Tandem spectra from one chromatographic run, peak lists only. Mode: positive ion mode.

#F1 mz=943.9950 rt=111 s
<pre>
1. {943.9974, 999}
2. {568.7791, 126}
3. {203.0265, 101}
4. {498.4919, 99}
5. {386.4695, 97}
6. {566.9673, 92}
7. {675.1399, 90}
8. {655.3920, 83}
9. {801.9734, 81}
10. {526.7476, 79}
</pre>

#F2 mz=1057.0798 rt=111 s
<pre>
1. {943.9841, 999}
2. {136.0733, 653}
3. {945.0342, 239}
4. {502.2361, 234}
5. {619.1159, 230}
6. {944.9813, 230}
7. {712.6802, 203}
8. {296.9847, 189}
9. {1006.9612, 180}
10. {651.6473, 175}
</pre>

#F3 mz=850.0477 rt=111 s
<pre>
1. {807.9933, 999}
2. {808.9963, 278}
3. {419.9917, 198}
4. {565.0165, 198}
5. {359.9572, 180}
6. {155.9760, 177}
7. {227.9401, 173}
8. {676.9839, 173}
9. {328.9769, 162}
10. {391.9333, 162}
</pre>

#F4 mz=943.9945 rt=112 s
<pre>
1. {943.9872, 999}
2. {902.0145, 401}
3. {480.4884, 361}
4. {440.0110, 289}
5. {489.4769, 270}
6. {150.9709, 263}
7. {657.9728, 250}
8. {565.9713, 237}
9. {746.6989, 237}
10. {827.3770, 237}
</pre>

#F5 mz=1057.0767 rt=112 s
<pre>
1. {943.9996, 999}
2. {136.0737, 832}
3. {944.9948, 770}
4. {797.6844, 229}
5. {107.9622, 194}
6. {946.0555, 194}
7. {939.8583, 189}
8. {299.0771, 180}
9. {944.8622, 172}
10. {137.0788, 167}
</pre>

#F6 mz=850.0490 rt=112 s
<pre>
1. {808.0126, 999}
2. {695.9998, 148}
3. {245.9479, 138}
4. {502.0131, 138}
5. {809.0129, 138}
6. {249.9090, 122}
7. {370.9718, 116}
8. {359.9572, 107}
9. {576.8148, 107}
10. {175.9931, 97}
</pre>

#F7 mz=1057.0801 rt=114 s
<pre>
1. {943.9910, 999}
2. {136.0731, 628}
3. {109.1483, 208}
4. {134.9708, 179}
5. {557.0356, 162}
6. {835.4630, 162}
7. {944.9883, 162}
8. {639.9690, 152}
9. {797.4034, 146}
10. {946.0740, 142}
</pre>

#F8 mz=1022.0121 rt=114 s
<pre>
1. {944.0012, 999}
2. {951.2969, 450}
3. {387.8776, 441}
4. {605.6849, 421}
5. {134.9985, 382}
6. {739.7376, 333}
7. {428.9718, 323}
8. {902.9593, 313}
9. {945.9786, 313}
10. {1021.9979, 304}
</pre>

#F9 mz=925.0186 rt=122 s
<pre>
1. {922.0102, 999}
2. {923.0101, 352}
3. {677.9725, 111}
4. {789.9849, 106}
5. {565.9645, 58}
6. {790.9919, 58}
</pre>

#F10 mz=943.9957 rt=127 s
<pre>
1. {943.9896, 999}
2. {498.4873, 196}
3. {922.7181, 189}
4. {378.2908, 166}
5. {535.4160, 155}
6. {431.0310, 148}
7. {685.9963, 144}
8. {769.9969, 133}
9. {323.7776, 122}
10. {547.2471, 122}
</pre>

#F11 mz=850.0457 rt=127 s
<pre>
1. {807.9926, 999}
2. {548.1321, 126}
3. {696.9606, 124}
4. {806.8955, 124}
5. {431.9392, 114}
6. {318.9325, 109}
7. {299.9209, 107}
8. {808.9454, 104}
9. {431.9621, 102}
10. {675.9843, 102}
</pre>

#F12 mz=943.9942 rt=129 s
<pre>
1. {943.9987, 999}
2. {310.9465, 320}
3. {475.8433, 287}
4. {591.6790, 281}
5. {395.9899, 243}
6. {498.4826, 232}
7. {765.6727, 199}
8. {840.5380, 171}
9. {899.9108, 171}
10. {743.6828, 149}
</pre>

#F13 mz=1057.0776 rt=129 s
<pre>
1. {943.9791, 999}
2. {136.0739, 954}
3. {634.7377, 145}
4. {137.0732, 141}
5. {954.6321, 135}
6. {130.1631, 129}
7. {1040.0182, 125}
8. {116.9321, 119}
9. {678.9871, 119}
10. {820.7429, 116}
</pre>

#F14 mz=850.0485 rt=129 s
<pre>
1. {808.0011, 999}
2. {809.0055, 250}
3. {563.9680, 245}
4. {675.9760, 163}
5. {566.9478, 143}
6. {53.0090, 140}
7. {129.0393, 128}
8. {410.7996, 128}
9. {432.9626, 128}
10. {655.9924, 125}
</pre>

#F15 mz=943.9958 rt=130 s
<pre>
1. {943.9887, 999}
2. {451.5119, 215}
3. {494.7570, 168}
4. {792.5263, 168}
5. {803.2415, 168}
6. {730.3265, 165}
7. {507.4902, 161}
8. {642.5994, 161}
9. {516.5106, 157}
10. {718.8243, 145}
</pre>

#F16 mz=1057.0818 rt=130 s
<pre>
1. {943.9913, 999}
2. {944.9819, 523}
3. {136.0752, 428}
4. {946.0009, 344}
5. {114.0999, 275}
6. {859.6410, 270}
7. {1021.9398, 248}
8. {284.0302, 217}
9. {943.7545, 217}
10. {769.8973, 201}
</pre>

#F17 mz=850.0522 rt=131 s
<pre>
1. {807.9949, 999}
2. {808.9919, 509}
3. {635.9670, 400}
4. {676.9802, 395}
5. {808.0708, 360}
6. {300.3552, 305}
7. {523.9542, 285}
8. {676.6296, 270}
9. {442.0126, 255}
10. {175.9903, 245}
</pre>

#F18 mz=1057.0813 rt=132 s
<pre>
1. {136.0729, 999}
2. {943.9960, 789}
3. {995.9200, 207}
4. {135.0054, 203}
5. {944.9797, 195}
6. {942.6057, 184}
7. {944.0790, 184}
8. {779.1476, 173}
9. {1039.9053, 173}
10. {422.3606, 169}
</pre>

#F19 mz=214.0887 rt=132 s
<pre>
1. {136.0703, 999}
2. {202.9782, 588}
3. {194.9523, 511}
4. {168.9233, 466}
5. {105.9552, 444}
6. {122.9664, 422}
7. {106.9594, 322}
</pre>

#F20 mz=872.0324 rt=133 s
<pre>
1. {829.9778, 999}
2. {587.9670, 468}
3. {830.9942, 458}
4. {492.9128, 448}
5. {618.7739, 437}
6. {437.2096, 395}
7. {455.8694, 312}
8. {543.3848, 291}
9. {734.9542, 281}
10. {594.8303, 270}
</pre>

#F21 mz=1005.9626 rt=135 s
<pre>
1. {943.9698, 999}
2. {412.8919, 416}
3. {518.7112, 361}
4. {733.7837, 333}
5. {547.5403, 324}
6. {478.7567, 305}
7. {735.9580, 305}
8. {627.9119, 287}
9. {396.8221, 268}
10. {835.6982, 250}
</pre>

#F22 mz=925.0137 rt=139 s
<pre>
1. {922.0101, 999}
2. {923.0157, 351}
3. {789.9906, 130}
4. {677.9772, 124}
</pre>

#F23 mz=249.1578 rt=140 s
<pre>
1. {136.0774, 999}
2. {149.1325, 299}
3. {178.0796, 299}
4. {106.9799, 293}
5. {194.9716, 286}
6. {194.9049, 280}
7. {232.9977, 83}
</pre>

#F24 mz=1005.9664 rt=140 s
<pre>
1. {943.9998, 999}
2. {539.8412, 547}
3. {1005.9788, 547}
4. {476.1472, 442}
5. {507.4856, 413}
6. {154.0974, 384}
7. {659.7192, 384}
8. {388.9205, 375}
9. {466.5074, 346}
10. {944.9917, 346}
</pre>

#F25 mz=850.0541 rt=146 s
<pre>
1. {807.9933, 999}
2. {809.0115, 340}
3. {522.4305, 236}
4. {696.9923, 225}
5. {472.8440, 176}
6. {319.9428, 172}
7. {563.9774, 168}
8. {392.9425, 165}
9. {299.9321, 161}
10. {564.9549, 157}
</pre>

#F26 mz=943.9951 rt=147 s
<pre>
1. {943.9907, 999}
2. {612.7979, 298}
3. {922.0047, 298}
4. {451.4875, 241}
5. {287.9649, 230}
6. {320.9117, 230}
7. {700.8278, 225}
8. {433.4598, 214}
9. {386.9841, 209}
10. {181.9597, 204}
</pre>

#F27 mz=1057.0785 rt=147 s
<pre>
1. {943.9905, 999}
2. {136.0731, 518}
3. {945.0028, 342}
4. {54.0078, 156}
5. {136.0945, 153}
6. {919.6252, 146}
7. {988.6034, 146}
8. {752.1961, 133}
9. {137.0737, 130}
10. {851.1019, 127}
</pre>

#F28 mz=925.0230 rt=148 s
<pre>
1. {922.0099, 999}
2. {923.0106, 378}
3. {789.9849, 100}
4. {677.9722, 100}
5. {565.9572, 63}
6. {790.9907, 44}
</pre>

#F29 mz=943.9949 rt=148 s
<pre>
1. {943.9894, 999}
2. {420.9709, 263}
3. {395.4793, 191}
4. {120.1521, 177}
5. {492.1530, 172}
6. {150.9684, 167}
7. {657.9570, 163}
8. {91.0824, 139}
9. {790.0966, 139}
10. {724.7114, 134}
</pre>

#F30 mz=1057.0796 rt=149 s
<pre>
1. {943.9926, 999}
2. {136.0736, 526}
3. {944.9793, 158}
4. {546.5349, 139}
5. {137.0786, 137}
6. {610.5828, 121}
7. {710.8478, 105}
8. {717.6722, 105}
9. {934.4534, 105}
10. {730.7570, 103}
</pre>

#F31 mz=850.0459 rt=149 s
<pre>
1. {807.9991, 999}
2. {809.0029, 290}
3. {810.0157, 182}
4. {627.2886, 179}
5. {696.0291, 176}
6. {431.9560, 170}
7. {498.8161, 163}
8. {359.9456, 160}
9. {675.9756, 142}
10. {193.9947, 139}
</pre>

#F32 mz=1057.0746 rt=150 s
<pre>
1. {944.0007, 999}
2. {136.0744, 400}
3. {944.9959, 277}
4. {742.6035, 148}
5. {61.9959, 141}
6. {789.9848, 136}
7. {132.1119, 133}
8. {991.9668, 111}
9. {94.8609, 106}
10. {1030.9756, 106}
</pre>

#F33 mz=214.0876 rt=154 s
<pre>
1. {136.0727, 999}
2. {101.0034, 579}
3. {192.9566, 558}
4. {189.0535, 452}
5. {134.9410, 431}
6. {95.9106, 273}
7. {101.0374, 105}
</pre>

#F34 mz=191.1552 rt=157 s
<pre>
1. {114.0900, 999}
2. {134.9615, 438}
3. {176.1383, 353}
4. {154.0407, 346}
5. {115.1121, 307}
6. {191.1583, 269}
7. {98.9556, 246}
8. {118.0583, 192}
</pre>

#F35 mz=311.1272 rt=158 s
<pre>
1. {170.0468, 999}
2. {103.9266, 548}
3. {170.0643, 548}
4. {224.0535, 548}
5. {216.0494, 500}
6. {126.0991, 421}
7. {216.0572, 421}
8. {276.8976, 421}
9. {114.0873, 382}
10. {96.9837, 362}
</pre>

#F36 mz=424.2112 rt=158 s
<pre>
1. {198.0438, 999}
2. {216.0545, 665}
3. {188.0575, 337}
4. {199.0456, 304}
5. {153.0413, 251}
6. {306.2444, 177}
7. {234.0713, 171}
8. {311.1325, 168}
9. {309.7373, 165}
10. {374.0642, 165}
</pre>

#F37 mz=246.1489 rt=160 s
<pre>
1. {136.0741, 999}
2. {151.0716, 442}
3. {180.9946, 304}
4. {132.8634, 252}
5. {142.0729, 247}
6. {89.0088, 219}
7. {117.9762, 219}
8. {170.0583, 214}
9. {217.0428, 209}
10. {92.0825, 205}
</pre>

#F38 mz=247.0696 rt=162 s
<pre>
1. {136.0733, 999}
2. {172.9149, 495}
3. {140.9102, 429}
4. {141.9943, 371}
5. {137.0785, 355}
6. {98.0963, 330}
7. {153.8951, 330}
8. {224.9124, 297}
</pre>

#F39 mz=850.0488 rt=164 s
<pre>
1. {807.9963, 999}
2. {808.9937, 370}
3. {520.4675, 295}
4. {523.9468, 246}
5. {175.9889, 242}
6. {757.4297, 216}
7. {318.1619, 211}
8. {451.9482, 202}
9. {753.4801, 198}
10. {44.9828, 194}
</pre>

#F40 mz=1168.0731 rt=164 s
<pre>
1. {149.0340, 999}
2. {247.0672, 786}
3. {945.0155, 213}
4. {248.0875, 151}
5. {743.8901, 151}
6. {943.9937, 143}
7. {412.0112, 137}
8. {583.7765, 128}
9. {63.9990, 125}
10. {722.8595, 122}
</pre>

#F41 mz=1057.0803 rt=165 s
<pre>
1. {136.0737, 999}
2. {943.9929, 692}
3. {944.9873, 359}
4. {135.0078, 212}
5. {725.7413, 212}
6. {527.4972, 208}
7. {154.0803, 186}
8. {521.3170, 173}
9. {554.7318, 173}
10. {750.1132, 173}
</pre>

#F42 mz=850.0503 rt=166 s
<pre>
1. {807.9932, 999}
2. {809.0093, 463}
3. {675.9990, 374}
4. {563.9598, 192}
5. {228.0905, 183}
6. {555.7354, 183}
7. {247.9371, 165}
8. {152.0195, 150}
9. {540.9709, 150}
10. {348.9897, 141}
</pre>

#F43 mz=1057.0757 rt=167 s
<pre>
1. {943.9965, 999}
2. {136.0739, 621}
3. {944.9787, 544}
4. {300.9112, 231}
5. {136.0923, 223}
6. {555.0366, 191}
7. {757.8626, 191}
8. {402.4725, 183}
9. {710.8911, 179}
10. {319.9359, 175}
</pre>

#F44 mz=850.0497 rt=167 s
<pre>
1. {808.9971, 999}
2. {808.0051, 985}
3. {655.9938, 378}
4. {810.0167, 378}
5. {431.9409, 342}
6. {151.9998, 283}
7. {563.9597, 270}
8. {227.9613, 252}
9. {337.0837, 248}
10. {396.8543, 243}
</pre>

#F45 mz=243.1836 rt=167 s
<pre>
1. {102.0931, 999}
2. {145.0471, 700}
3. {202.1077, 589}
4. {123.1174, 381}
5. {99.0705, 314}
6. {203.1148, 285}
7. {99.0438, 275}
8. {152.9509, 275}
9. {184.1653, 246}
10. {146.0547, 241}
</pre>

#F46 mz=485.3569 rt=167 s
<pre>
1. {184.1697, 999}
2. {102.0913, 729}
3. {302.2011, 666}
4. {485.3549, 545}
5. {385.2612, 540}
6. {383.4260, 290}
7. {345.2320, 285}
8. {386.2816, 280}
9. {155.0454, 270}
10. {185.1736, 236}
</pre>

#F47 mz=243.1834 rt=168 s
<pre>
1. {102.0927, 999}
2. {145.0502, 937}
3. {202.1073, 704}
4. {123.1181, 453}
5. {103.0944, 306}
6. {176.9026, 236}
7. {203.1093, 236}
8. {145.8191, 203}
9. {99.0428, 192}
10. {162.0758, 181}
</pre>

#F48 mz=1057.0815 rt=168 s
<pre>
1. {943.9946, 999}
2. {136.0771, 540}
3. {944.9837, 270}
4. {646.2936, 265}
5. {205.0679, 260}
6. {257.0991, 245}
7. {866.6355, 214}
8. {944.2205, 214}
9. {946.2863, 199}
10. {494.0187, 189}
</pre>

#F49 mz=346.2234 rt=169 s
<pre>
1. {102.0915, 999}
2. {101.0254, 695}
3. {123.1150, 562}
4. {137.9210, 468}
5. {187.1320, 398}
6. {216.0148, 398}
7. {128.1066, 382}
8. {61.9787, 375}
9. {342.2297, 343}
10. {244.0725, 320}
</pre>

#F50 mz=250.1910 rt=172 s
<pre>
1. {116.1082, 999}
2. {145.0508, 815}
3. {202.1070, 413}
4. {123.1197, 344}
5. {99.0487, 283}
6. {166.9940, 177}
7. {102.0904, 164}
8. {141.1110, 164}
9. {228.1254, 164}
10. {97.0031, 160}
</pre>

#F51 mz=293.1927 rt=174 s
<pre>
1. {145.0520, 999}
2. {227.1321, 617}
3. {202.1125, 535}
4. {143.0912, 479}
5. {102.0902, 459}
6. {245.1531, 382}
7. {115.0626, 326}
8. {266.1672, 321}
9. {201.1251, 245}
10. {99.0417, 229}
</pre>

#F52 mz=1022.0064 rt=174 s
<pre>
1. {944.0063, 999}
2. {943.9641, 416}
3. {773.6794, 399}
4. {786.0181, 289}
5. {284.8661, 283}
6. {737.8870, 271}
7. {491.1470, 254}
8. {1007.9779, 243}
9. {827.6171, 237}
10. {440.8545, 208}
</pre>

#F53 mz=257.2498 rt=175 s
<pre>
1. {145.0515, 999}
2. {102.0908, 972}
3. {202.1068, 951}
4. {123.1171, 671}
5. {169.0949, 650}
6. {228.1192, 440}
7. {202.0746, 381}
8. {146.0570, 376}
9. {201.9191, 311}
10. {156.1027, 290}
</pre>

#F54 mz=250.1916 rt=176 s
<pre>
1. {116.1066, 999}
2. {123.1220, 834}
3. {145.0503, 604}
4. {202.1072, 577}
5. {120.0583, 340}
6. {95.0762, 335}
7. {142.1175, 302}
8. {143.1325, 302}
9. {64.9145, 291}
10. {90.0162, 258}
</pre>

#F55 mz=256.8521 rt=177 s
<pre>
1. {102.0926, 999}
2. {145.0500, 979}
3. {123.1175, 609}
4. {202.1090, 500}
5. {162.0771, 203}
6. {99.0447, 180}
7. {202.0775, 167}
8. {158.1034, 158}
9. {195.1691, 142}
10. {110.0964, 133}
</pre>

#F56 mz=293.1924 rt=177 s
<pre>
1. {202.1076, 999}
2. {145.0489, 734}
3. {123.1184, 589}
4. {102.0929, 542}
5. {203.1085, 284}
6. {137.9863, 173}
7. {166.8988, 173}
8. {66.9084, 170}
9. {99.0423, 161}
10. {99.8664, 161}
</pre>

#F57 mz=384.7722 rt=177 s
<pre>
1. {102.0917, 999}
2. {202.1084, 959}
3. {221.1039, 943}
4. {103.0936, 895}
5. {145.0453, 839}
6. {247.1211, 655}
7. {128.1045, 607}
8. {253.0806, 519}
9. {279.0971, 464}
10. {184.1703, 416}
</pre>

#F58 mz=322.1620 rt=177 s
<pre>
1. {120.0589, 999}
2. {123.1179, 577}
3. {146.0722, 391}
4. {92.0308, 304}
5. {148.0651, 258}
6. {102.0944, 247}
7. {122.0574, 242}
8. {121.0592, 227}
9. {209.0455, 221}
10. {124.1178, 180}
</pre>

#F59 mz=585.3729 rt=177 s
<pre>
1. {102.0930, 999}
2. {585.3769, 868}
3. {202.1098, 634}
4. {467.3434, 475}
5. {214.1233, 413}
6. {284.1907, 386}
7. {103.0943, 338}
8. {471.1360, 338}
9. {454.8289, 324}
10. {123.1179, 317}
</pre>

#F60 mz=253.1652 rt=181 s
<pre>
1. {102.0926, 999}
2. {120.0580, 751}
3. {123.1181, 649}
4. {122.0564, 627}
5. {96.8739, 416}
6. {191.9102, 365}
7. {202.1037, 365}
8. {216.9342, 357}
9. {94.1122, 343}
10. {128.1065, 328}
</pre>

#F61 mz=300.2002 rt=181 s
<pre>
1. {145.0488, 999}
2. {202.1082, 561}
3. {143.0918, 473}
4. {216.1209, 318}
5. {102.0962, 287}
6. {169.0993, 284}
7. {123.1206, 277}
8. {159.0658, 261}
9. {126.0589, 189}
10. {184.1355, 186}
</pre>

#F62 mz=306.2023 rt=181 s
<pre>
1. {202.1103, 999}
2. {165.1115, 921}
3. {204.1794, 856}
4. {304.1928, 830}
5. {146.9435, 714}
6. {299.1631, 623}
7. {115.0438, 610}
8. {145.0605, 610}
9. {231.1303, 597}
10. {143.0920, 584}
</pre>

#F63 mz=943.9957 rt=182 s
<pre>
1. {943.9858, 999}
2. {480.4872, 464}
3. {802.0295, 363}
4. {698.8272, 343}
5. {600.8598, 323}
6. {772.9489, 313}
7. {433.2113, 293}
8. {356.9275, 262}
9. {441.3018, 252}
10. {775.6793, 252}
</pre>

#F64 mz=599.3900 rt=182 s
<pre>
1. {216.1197, 999}
2. {599.3875, 775}
3. {217.1325, 701}
4. {245.1481, 649}
5. {116.1038, 619}
6. {184.1735, 574}
7. {337.1089, 559}
8. {385.2627, 477}
9. {166.1587, 410}
10. {284.1770, 403}
</pre>

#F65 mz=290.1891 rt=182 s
<pre>
1. {145.0484, 999}
2. {102.0928, 773}
3. {245.1052, 653}
4. {230.1152, 527}
5. {123.1166, 482}
6. {202.1049, 472}
7. {261.0983, 427}
8. {123.0648, 407}
9. {228.1310, 351}
10. {135.0702, 321}
</pre>

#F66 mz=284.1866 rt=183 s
<pre>
1. {202.1088, 999}
2. {145.0494, 746}
3. {126.0585, 606}
4. {99.0467, 380}
5. {203.1133, 307}
6. {162.0746, 244}
7. {245.9821, 235}
8. {170.0816, 230}
9. {173.9264, 221}
10. {123.1138, 217}
</pre>

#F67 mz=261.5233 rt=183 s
<pre>
1. {202.1094, 999}
2. {116.1073, 674}
3. {102.0931, 655}
4. {123.1169, 589}
5. {122.0544, 579}
6. {145.0501, 382}
7. {120.0601, 325}
8. {110.0964, 245}
9. {108.0924, 240}
10. {142.1270, 240}
</pre>

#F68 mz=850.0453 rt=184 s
<pre>
1. {808.0002, 999}
2. {202.1053, 275}
3. {675.9807, 223}
4. {166.1617, 205}
5. {234.9635, 163}
6. {318.1830, 163}
7. {563.9659, 163}
8. {808.9997, 163}
9. {659.1628, 160}
10. {324.2094, 151}
</pre>

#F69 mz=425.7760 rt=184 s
<pre>
1. {202.1066, 999}
2. {285.1846, 584}
3. {123.1190, 533}
4. {145.0477, 387}
5. {156.0960, 255}
6. {143.0970, 253}
7. {286.1878, 199}
8. {184.1361, 188}
9. {324.2222, 167}
10. {126.0589, 162}
</pre>

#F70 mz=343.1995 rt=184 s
<pre>
1. {145.0507, 999}
2. {202.1090, 957}
3. {123.1265, 545}
4. {188.0860, 418}
5. {324.2362, 327}
6. {143.0921, 291}
7. {163.0796, 291}
8. {252.9069, 279}
9. {102.0910, 272}
10. {203.1047, 272}
</pre>

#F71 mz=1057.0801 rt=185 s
<pre>
1. {943.9918, 999}
2. {136.0766, 500}
3. {137.0738, 333}
4. {680.8666, 300}
5. {522.8085, 266}
6. {467.8244, 244}
7. {944.9666, 239}
8. {474.8502, 228}
9. {697.6707, 222}
10. {903.0013, 222}
</pre>

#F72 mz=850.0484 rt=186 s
<pre>
1. {807.9819, 999}
2. {808.0007, 847}
3. {471.9389, 472}
4. {485.2759, 380}
5. {543.9584, 369}
6. {346.9218, 342}
7. {675.9781, 337}
8. {809.0004, 315}
9. {146.0475, 310}
10. {655.9579, 310}
</pre>

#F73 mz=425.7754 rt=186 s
<pre>
1. {202.1078, 999}
2. {143.0922, 385}
3. {145.0496, 355}
4. {184.1297, 348}
5. {245.1517, 345}
6. {123.1177, 328}
7. {228.1228, 308}
8. {367.2564, 268}
9. {285.1842, 239}
10. {327.2359, 214}
</pre>

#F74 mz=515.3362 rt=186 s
<pre>
1. {269.1606, 999}
2. {270.1576, 456}
3. {359.2555, 448}
4. {458.2486, 385}
5. {113.8430, 330}
6. {368.8515, 322}
7. {385.1818, 299}
8. {496.8584, 299}
9. {271.1653, 283}
10. {343.0736, 268}
</pre>

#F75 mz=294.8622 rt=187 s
<pre>
1. {202.1073, 999}
2. {145.0478, 846}
3. {159.0680, 774}
4. {99.0471, 726}
5. {216.1230, 707}
6. {115.0367, 540}
7. {169.0945, 425}
8. {271.1685, 425}
9. {166.1619, 421}
10. {123.1161, 382}
</pre>

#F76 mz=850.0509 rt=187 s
<pre>
1. {807.9908, 999}
2. {809.0151, 751}
3. {675.9786, 513}
4. {128.1120, 357}
5. {123.1465, 331}
6. {325.2515, 295}
7. {810.0148, 285}
8. {123.1178, 280}
9. {408.7899, 264}
10. {175.9879, 259}
</pre>

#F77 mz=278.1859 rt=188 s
<pre>
1. {123.1165, 999}
2. {202.1065, 685}
3. {165.1065, 483}
4. {145.0544, 475}
5. {99.0435, 459}
6. {126.0536, 443}
7. {234.9525, 443}
8. {122.0578, 427}
9. {152.9558, 427}
10. {240.1797, 427}
</pre>

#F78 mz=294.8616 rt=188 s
<pre>
1. {123.1173, 999}
2. {102.0928, 859}
3. {145.0488, 811}
4. {202.1072, 578}
5. {99.0448, 460}
6. {216.1224, 356}
7. {159.0659, 309}
8. {184.0987, 244}
9. {115.0385, 236}
10. {162.0772, 227}
</pre>

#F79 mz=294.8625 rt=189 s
<pre>
1. {202.1082, 999}
2. {102.0925, 877}
3. {123.1178, 663}
4. {145.0496, 645}
5. {159.0674, 548}
6. {143.0921, 334}
7. {103.0948, 319}
8. {216.1232, 316}
9. {99.0442, 232}
10. {124.1193, 227}
</pre>

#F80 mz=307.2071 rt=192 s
<pre>
1. {116.1101, 999}
2. {202.1078, 906}
3. {123.1168, 433}
4. {145.0498, 355}
5. {159.0678, 343}
6. {228.1270, 225}
7. {216.1218, 208}
8. {115.0411, 163}
9. {87.8763, 158}
10. {162.0821, 158}
</pre>

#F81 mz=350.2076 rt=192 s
<pre>
1. {123.1186, 999}
2. {143.0940, 928}
3. {202.1076, 826}
4. {145.0514, 591}
5. {216.1242, 471}
6. {99.0426, 422}
7. {159.0667, 282}
8. {102.0937, 253}
9. {324.2151, 253}
10. {156.1016, 238}
</pre>

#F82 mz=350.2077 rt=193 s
<pre>
1. {202.1076, 999}
2. {143.0950, 555}
3. {123.1178, 409}
4. {145.0486, 331}
5. {216.1222, 282}
6. {159.0627, 247}
7. {203.1121, 212}
8. {156.0978, 209}
9. {162.0746, 202}
10. {228.1242, 190}
</pre>

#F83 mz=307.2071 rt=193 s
<pre>
1. {116.1091, 999}
2. {202.1101, 957}
3. {145.0517, 594}
4. {216.1198, 522}
5. {102.0928, 410}
6. {142.1233, 284}
7. {114.0596, 238}
8. {165.1064, 217}
9. {175.1465, 217}
10. {181.0481, 217}
</pre>

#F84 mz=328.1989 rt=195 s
<pre>
1. {202.1094, 999}
2. {216.1243, 628}
3. {145.0501, 435}
4. {123.1182, 388}
5. {99.0447, 314}
6. {143.0961, 287}
7. {203.1154, 209}
8. {204.1113, 203}
9. {102.0901, 182}
10. {204.8684, 179}
</pre>

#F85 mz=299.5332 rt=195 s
<pre>
1. {116.1078, 999}
2. {202.1051, 586}
3. {145.0484, 412}
4. {123.1171, 343}
5. {159.0716, 333}
6. {95.0879, 283}
7. {216.1232, 268}
8. {87.9249, 259}
9. {130.0907, 259}
10. {117.1109, 249}
</pre>

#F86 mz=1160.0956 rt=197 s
<pre>
1. {239.0896, 999}
2. {240.0942, 197}
3. {181.0495, 191}
4. {241.0677, 144}
5. {206.9618, 133}
6. {648.7802, 130}
7. {329.2406, 128}
8. {169.9727, 120}
9. {914.4007, 120}
10. {837.1555, 114}
</pre>

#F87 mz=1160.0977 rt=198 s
<pre>
1. {239.0913, 999}
2. {241.0686, 252}
3. {181.0481, 144}
4. {227.1205, 133}
5. {212.9949, 127}
6. {867.6371, 111}
7. {943.9692, 94}
8. {242.0710, 89}
9. {858.9999, 89}
10. {280.1195, 86}
</pre>

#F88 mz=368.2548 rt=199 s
<pre>
1. {113.0628, 999}
2. {116.0718, 789}
3. {158.1177, 709}
4. {202.1134, 673}
5. {109.1025, 565}
6. {148.0490, 565}
7. {176.0841, 536}
8. {246.1476, 521}
9. {163.0236, 413}
10. {287.1785, 413}
</pre>

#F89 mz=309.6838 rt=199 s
<pre>
1. {120.0594, 999}
2. {122.0548, 731}
3. {99.0444, 628}
4. {202.1072, 560}
5. {123.1189, 537}
6. {159.0659, 470}
7. {145.0502, 450}
8. {216.1283, 265}
9. {103.1145, 237}
10. {110.0990, 233}
</pre>

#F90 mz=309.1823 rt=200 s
<pre>
1. {145.0505, 999}
2. {202.1056, 901}
3. {120.0564, 823}
4. {122.0553, 687}
5. {99.0452, 589}
6. {102.0924, 472}
7. {123.1193, 441}
8. {121.0571, 230}
9. {162.0797, 230}
10. {195.0774, 219}
</pre>

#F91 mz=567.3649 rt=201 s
<pre>
1. {567.3630, 999}
2. {284.1845, 574}
3. {485.2860, 393}
4. {202.1045, 309}
5. {285.1802, 271}
6. {486.2914, 261}
7. {245.1511, 216}
8. {110.0985, 210}
9. {311.1995, 197}
10. {123.1161, 190}
</pre>

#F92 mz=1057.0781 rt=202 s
<pre>
1. {136.0734, 999}
2. {943.9948, 915}
3. {945.0106, 348}
4. {419.0907, 309}
5. {207.0963, 297}
6. {321.0509, 297}
7. {493.4876, 284}
8. {137.0761, 271}
9. {549.7690, 271}
10. {475.8307, 264}
</pre>

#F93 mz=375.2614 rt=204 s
<pre>
1. {116.0704, 999}
2. {158.1183, 869}
3. {176.0810, 490}
4. {186.1476, 466}
5. {116.1057, 437}
6. {113.0607, 408}
7. {123.1110, 336}
8. {119.0639, 288}
9. {114.1085, 279}
10. {149.0841, 269}
</pre>

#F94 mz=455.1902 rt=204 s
<pre>
1. {239.0881, 999}
2. {117.1023, 310}
3. {153.0592, 280}
4. {258.9692, 269}
5. {327.2068, 257}
6. {229.1195, 251}
7. {295.1970, 240}
8. {296.0251, 240}
9. {86.9200, 228}
10. {359.2250, 228}
</pre>

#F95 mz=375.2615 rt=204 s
<pre>
1. {158.1198, 999}
2. {116.0716, 442}
3. {116.1069, 310}
4. {176.0836, 255}
5. {115.0772, 224}
6. {98.0985, 197}
7. {159.1201, 193}
8. {202.1106, 177}
9. {319.2420, 127}
10. {148.0845, 123}
</pre>

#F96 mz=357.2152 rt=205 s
<pre>
1. {102.0905, 999}
2. {202.1070, 820}
3. {216.1239, 679}
4. {115.0388, 604}
5. {81.1033, 432}
6. {143.0952, 425}
7. {95.0840, 403}
8. {189.0782, 403}
9. {123.0824, 388}
10. {145.0438, 388}
</pre>

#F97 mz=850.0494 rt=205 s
<pre>
1. {807.9918, 999}
2. {809.0045, 586}
3. {153.9815, 236}
4. {675.9816, 232}
5. {672.2213, 227}
6. {543.9563, 218}
7. {176.0036, 209}
8. {655.9527, 204}
9. {176.9926, 200}
10. {676.9719, 200}
</pre>

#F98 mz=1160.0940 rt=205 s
<pre>
1. {239.0899, 999}
2. {241.0719, 183}
3. {832.7040, 180}
4. {181.0562, 172}
5. {950.7077, 172}
6. {773.4750, 156}
7. {945.0214, 156}
8. {184.1707, 144}
9. {298.2070, 140}
10. {773.5470, 140}
</pre>

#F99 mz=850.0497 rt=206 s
<pre>
1. {807.9975, 999}
2. {809.0065, 297}
3. {502.6020, 254}
4. {411.9626, 228}
5. {808.9601, 220}
6. {175.9850, 215}
7. {654.6943, 211}
8. {808.8193, 207}
9. {299.9288, 202}
10. {789.9908, 194}
</pre>

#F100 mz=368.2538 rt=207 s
<pre>
1. {116.0726, 999}
2. {116.1093, 831}
3. {113.0627, 812}
4. {300.2104, 654}
5. {159.1110, 541}
6. {148.0554, 504}
7. {234.7327, 504}
8. {275.2044, 504}
9. {158.1164, 495}
10. {99.1041, 476}
</pre>

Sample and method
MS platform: maXis
Extract: methanol
Run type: standard
Dose: 10 µM
Title: NIH Pharmacologically Active Library
